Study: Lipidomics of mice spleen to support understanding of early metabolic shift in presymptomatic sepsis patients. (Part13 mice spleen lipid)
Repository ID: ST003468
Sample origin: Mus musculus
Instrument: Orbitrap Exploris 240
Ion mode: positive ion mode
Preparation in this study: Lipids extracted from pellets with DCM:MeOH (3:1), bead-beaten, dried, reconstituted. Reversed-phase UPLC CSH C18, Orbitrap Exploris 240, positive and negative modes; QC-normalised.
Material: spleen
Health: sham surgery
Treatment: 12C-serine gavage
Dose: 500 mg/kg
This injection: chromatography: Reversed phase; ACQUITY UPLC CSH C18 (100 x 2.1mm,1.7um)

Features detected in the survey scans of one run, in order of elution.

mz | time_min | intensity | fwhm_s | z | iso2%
1271.441 | 13.40 | 2.7e5 | 5 | - | -
818.540 | 13.40 | 2.6e5 | 3 | - | -
1242.167 | 13.40 | 2.6e5 | 5 | - | -
985.337 | 13.40 | 2.2e5 | 6 | - | -
832.055 | 13.40 | 2.2e5 | 6 | - | -
836.954 | 13.40 | 2.1e5 | 4 | - | -
1032.567 | 13.40 | 1.9e5 | 5 | - | -
685.204 | 13.40 | 1.8e5 | 12 | - | -
774.637 | 13.41 | 1.9e6 | 9 | 1 | -
1087.251 | 13.41 | 1.7e6 | 5 | 1 | 58
802.572 | 13.41 | 1.4e6 | 4 | 1 | -
804.591 | 13.41 | 1.3e6 | 5 | 1 | -
799.669 | 13.41 | 1.2e6 | 5 | 1 | -
1050.151 | 13.41 | 1.0e6 | 3 | - | -
1049.155 | 13.41 | 8.0e5 | 5 | - | -
1032.168 | 13.41 | 5.8e5 | 4 | - | -
1020.758 | 13.41 | 5.4e5 | 4 | - | -
824.554 | 13.41 | 4.6e5 | 3 | 1 | -
800.267 | 13.41 | 4.3e5 | 3 | - | -
840.650 | 13.41 | 3.9e5 | 5 | - | -
662.572 | 13.41 | 3.7e5 | 3 | - | -
853.471 | 13.41 | 3.5e5 | 6 | - | -
1020.557 | 13.41 | 3.4e5 | 6 | - | -
1043.575 | 13.41 | 3.2e5 | 6 | - | -
863.141 | 13.41 | 3.2e5 | 7 | - | -
843.797 | 13.41 | 3.0e5 | 5 | - | -
1256.185 | 13.41 | 2.7e5 | 8 | 1 | -
938.126 | 13.41 | 2.7e5 | 3 | - | -
1255.280 | 13.41 | 2.7e5 | 8 | - | -
1020.961 | 13.41 | 2.7e5 | 3 | - | -
791.585 | 13.41 | 2.6e5 | 10 | - | -
1238.263 | 13.41 | 2.2e5 | 11 | - | -
950.504 | 13.41 | 2.1e5 | 3 | - | -
1195.221 | 13.42 | 1.7e6 | 28 | - | -
801.268 | 13.42 | 4.0e5 | 4 | - | -
1285.951 | 13.42 | 3.3e5 | 5 | - | -
818.193 | 13.42 | 3.3e5 | 3 | - | -
1236.260 | 13.42 | 2.2e5 | 12 | - | -
750.851 | 13.42 | 2.2e5 | 7 | - | -
369.429 | 13.42 | 1.7e5 | 11 | - | -
